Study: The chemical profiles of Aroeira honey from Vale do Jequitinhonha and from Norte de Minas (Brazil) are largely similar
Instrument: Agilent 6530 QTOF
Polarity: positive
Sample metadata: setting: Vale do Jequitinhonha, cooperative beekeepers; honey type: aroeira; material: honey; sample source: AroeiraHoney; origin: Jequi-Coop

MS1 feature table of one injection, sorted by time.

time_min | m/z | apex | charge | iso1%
6.98 | 146.060 | 2.6e3 | - | -
6.98 | 152.981 | 1.7e3 | - | -
6.98 | 140.958 | 1.3e3 | - | -
6.98 | 185.111 | 1.1e3 | - | -
6.99 | 176.070 | 1.7e3 | - | -
6.99 | 141.959 | 1.5e3 | - | -
7.00 | 121.029 | 2.3e3 | - | -
7.00 | 100.932 | 2.0e3 | - | -
7.00 | 315.155 | 1.6e3 | - | -
7.01 | 393.297 | 2.3e3 | - | -
7.01 | 363.192 | 1.6e3 | - | -
7.01 | 245.075 | 1.4e3 | - | -
7.02 | 221.092 | 3.4e3 | - | -
7.02 | 162.131 | 1.1e3 | - | -
7.03 | 232.135 | 2.1e3 | - | -
7.03 | 227.126 | 1.6e3 | - | -
7.03 | 333.144 | 1.4e3 | - | -
7.03 | 222.112 | 1.2e3 | - | -
7.03 | 126.967 | 1.2e3 | - | -
7.04 | 326.160 | 2.0e3 | - | -
7.04 | 303.143 | 1.3e3 | - | -
7.04 | 414.270 | 1.9e3 | 1 | 27
7.04 | 170.995 | 1.5e3 | - | -
7.05 | 167.033 | 1.1e3 | - | -
7.05 | 134.939 | 1.1e3 | - | -
7.06 | 336.126 | 2.3e3 | - | -
7.06 | 206.117 | 2.3e3 | - | -
7.06 | 116.931 | 1.6e3 | - | -
7.06 | 441.799 | 1.2e3 | - | -
7.06 | 116.070 | 1.1e3 | - | -
7.06 | 339.153 | 1.1e3 | - | -
7.07 | 317.115 | 1.4e3 | - | -
7.07 | 412.159 | 1.4e3 | - | -
7.07 | 154.976 | 1.2e3 | - | -
7.09 | 446.200 | 2.8e3 | - | -
7.09 | 120.953 | 1.7e3 | - | -
7.09 | 260.093 | 1.5e3 | - | -
7.09 | 292.120 | 1.3e3 | - | -
7.09 | 118.063 | 1.2e3 | - | -
7.09 | 136.075 | 2.5e3 | - | -
7.09 | 161.060 | 1.4e3 | - | -
7.10 | 290.157 | 1.3e3 | - | -
7.11 | 241.944 | 2.1e3 | - | -
7.11 | 398.181 | 1.3e3 | - | -
7.12 | 319.164 | 1.9e3 | - | -
7.13 | 138.964 | 1.8e3 | - | -
7.14 | 104.057 | 2.4e3 | - | -
7.14 | 189.100 | 1.1e3 | - | -
7.14 | 107.049 | 3.9e3 | - | -
7.14 | 512.374 | 3.3e3 | 1 | 48
7.15 | 309.094 | 4.1e3 | - | -
7.15 | 137.964 | 1.3e3 | - | -
7.16 | 145.075 | 1.9e3 | - | -
7.16 | 137.059 | 1.1e3 | - | -
7.17 | 446.203 | 3.3e3 | - | -
7.17 | 338.197 | 2.0e3 | - | -
7.17 | 121.084 | 1.3e3 | - | -
7.17 | 144.081 | 1.1e3 | - | -
7.18 | 232.131 | 2.3e3 | - | -
7.19 | 134.097 | 2.1e3 | - | -
7.20 | 299.113 | 2.7e3 | - | -
7.20 | 286.154 | 1.8e3 | 1 | 22
7.20 | 306.131 | 1.5e3 | - | -
7.21 | 339.105 | 5.2e3 | 1 | 23
7.21 | 112.955 | 2.0e3 | - | -
7.21 | 292.117 | 1.4e3 | - | -
7.21 | 161.059 | 1.2e3 | - | -
7.22 | 391.187 | 2.4e3 | - | -
7.23 | 248.128 | 2.2e3 | 1 | 24
7.24 | 244.941 | 2.0e3 | - | -
7.24 | 211.152 | 1.3e3 | - | -
7.25 | 289.096 | 2.2e3 | - | -
7.25 | 123.116 | 2.0e3 | - | -
7.25 | 176.071 | 1.8e3 | - | -
7.25 | 333.103 | 1.5e3 | - | -
7.25 | 169.122 | 1.4e3 | - | -
7.25 | 265.023 | 1.8e3 | - | -
7.25 | 216.122 | 1.2e3 | - | -
7.26 | 232.134 | 2.3e3 | - | -
7.26 | 234.150 | 1.4e3 | - | -
7.26 | 122.968 | 1.3e3 | - | -
7.26 | 151.109 | 1.2e3 | - | -
7.26 | 238.108 | 1.1e3 | - | -
7.27 | 186.148 | 4.9e3 | 1 | 20
7.27 | 166.086 | 3.1e3 | - | -
7.27 | 132.044 | 1.5e3 | - | -
7.28 | 117.057 | 3.7e3 | - | -
7.28 | 192.103 | 2.6e3 | - | -
7.28 | 286.155 | 1.4e3 | - | -
7.28 | 146.096 | 1.3e3 | - | -
7.29 | 133.052 | 4.7e3 | - | -
7.29 | 200.089 | 1.4e3 | - | -
7.29 | 185.111 | 1.4e3 | - | -
7.29 | 126.947 | 1.3e3 | - | -
7.29 | 180.088 | 1.2e3 | - | -
7.29 | 144.101 | 1.2e3 | - | -
7.29 | 277.120 | 1.1e3 | - | -
7.30 | 439.209 | 1.6e3 | 1 | 34
7.31 | 194.117 | 2.3e3 | - | -
7.31 | 156.138 | 1.2e3 | - | -
7.31 | 319.166 | 1.1e3 | - | -
7.31 | 191.118 | 4.8e3 | - | -
7.31 | 395.180 | 1.8e3 | - | -
7.32 | 101.038 | 3.0e3 | - | -
7.32 | 123.059 | 1.6e3 | - | -
7.32 | 218.115 | 1.3e3 | - | -
7.32 | 108.082 | 1.2e3 | - | -
7.33 | 111.059 | 1.9e3 | - | -
7.33 | 124.040 | 1.3e3 | - | -
7.33 | 218.119 | 1.1e3 | - | -
7.34 | 167.050 | 2.9e3 | - | -
7.34 | 109.044 | 2.1e3 | - | -
7.34 | 142.084 | 1.8e3 | - | -
7.35 | 242.147 | 1.3e3 | - | -
7.36 | 135.080 | 5.1e3 | - | -
7.36 | 123.080 | 1.8e3 | - | -
7.36 | 137.061 | 1.7e3 | - | -
7.36 | 149.096 | 1.4e3 | - | -
7.36 | 258.170 | 1.1e3 | - | -
7.36 | 241.143 | 4.3e3 | - | -
7.36 | 279.100 | 2.3e3 | - | -
7.36 | 131.067 | 1.4e3 | - | -
7.36 | 333.181 | 1.3e3 | - | -
7.37 | 123.098 | 1.3e3 | - | -
7.38 | 136.931 | 5.0e3 | - | -
7.38 | 128.143 | 3.5e3 | - | -
7.38 | 379.102 | 1.2e3 | - | -
7.39 | 247.107 | 1.8e3 | - | -
7.39 | 268.143 | 1.7e3 | - | -
7.39 | 136.075 | 1.1e3 | - | -
7.40 | 467.203 | 2.2e3 | - | -
7.40 | 133.927 | 2.0e3 | - | -
7.41 | 145.076 | 2.4e3 | - | -
7.41 | 334.141 | 1.8e3 | - | -
7.41 | 316.130 | 1.4e3 | - | -
7.41 | 141.958 | 1.4e3 | - | -
7.41 | 194.116 | 1.2e3 | - | -
7.42 | 305.113 | 2.8e3 | - | -
7.42 | 113.963 | 2.1e3 | - | -
7.42 | 173.106 | 1.7e3 | - | -
7.43 | 135.054 | 1.9e3 | - | -
7.44 | 149.057 | 3.0e3 | - | -
7.44 | 129.102 | 1.3e3 | - | -
7.44 | 111.045 | 1.3e3 | - | -
7.44 | 185.110 | 1.2e3 | - | -
7.44 | 350.124 | 1.2e3 | - | -
7.44 | 441.297 | 1.1e3 | - | -
7.45 | 253.109 | 1.4e3 | - | -
7.45 | 258.171 | 1.4e3 | - | -
7.47 | 395.181 | 3.5e3 | 1 | 21
7.47 | 154.049 | 3.3e3 | 1 | 17
7.47 | 159.066 | 2.4e3 | - | -
7.47 | 158.098 | 1.1e3 | - | -
7.47 | 190.086 | 4.6e3 | - | -
7.47 | 319.165 | 3.7e3 | 1 | 23
7.47 | 222.113 | 2.4e3 | - | -
7.47 | 126.968 | 1.3e3 | - | -
7.47 | 134.892 | 1.3e3 | - | -
7.48 | 149.060 | 3.0e3 | - | -
7.48 | 107.072 | 2.4e3 | - | -
7.48 | 353.303 | 1.3e3 | - | -
7.48 | 192.112 | 1.1e3 | - | -
7.49 | 128.951 | 3.2e3 | - | -
7.49 | 216.980 | 1.4e3 | - | -
7.49 | 119.048 | 1.2e3 | - | -
7.49 | 167.032 | 1.2e3 | - | -
7.49 | 144.102 | 1.1e3 | - | -
7.49 | 123.115 | 1.1e3 | - | -
7.51 | 322.128 | 4.2e3 | - | -
7.51 | 365.103 | 1.3e3 | - | -
7.51 | 135.043 | 1.1e3 | - | -
7.52 | 194.118 | 1.2e3 | - | -
7.52 | 150.026 | 5.0e3 | - | -
7.52 | 121.028 | 2.9e3 | - | -
7.52 | 329.172 | 2.8e3 | - | -
7.52 | 279.158 | 1.6e3 | - | -
7.52 | 245.078 | 1.4e3 | - | -
7.52 | 313.175 | 1.2e3 | - | -
7.52 | 337.091 | 1.1e3 | - | -
7.52 | 105.034 | 1.1e3 | - | -
7.52 | 134.942 | 1.1e3 | - | -
7.53 | 923.014 | 4.3e3 | 1 | 16
7.53 | 289.120 | 1.8e3 | - | -
7.53 | 285.155 | 1.4e3 | - | -
7.53 | 167.035 | 1.4e3 | - | -
7.53 | 225.109 | 1.2e3 | - | -
7.54 | 313.129 | 4.6e3 | - | -
7.54 | 146.059 | 4.4e3 | - | -
7.54 | 170.996 | 1.9e3 | - | -
7.54 | 315.156 | 1.7e3 | - | -
7.54 | 308.113 | 1.5e3 | - | -
7.54 | 189.077 | 1.5e3 | - | -
7.54 | 122.062 | 1.2e3 | - | -
7.56 | 137.962 | 1.3e3 | - | -
7.57 | 310.094 | 3.0e3 | - | -
7.57 | 350.125 | 1.6e3 | - | -
7.57 | 328.136 | 1.5e3 | - | -
7.58 | 165.054 | 2.6e3 | - | -
7.58 | 236.125 | 1.2e3 | - | -
7.58 | 591.125 | 1.1e3 | - | -
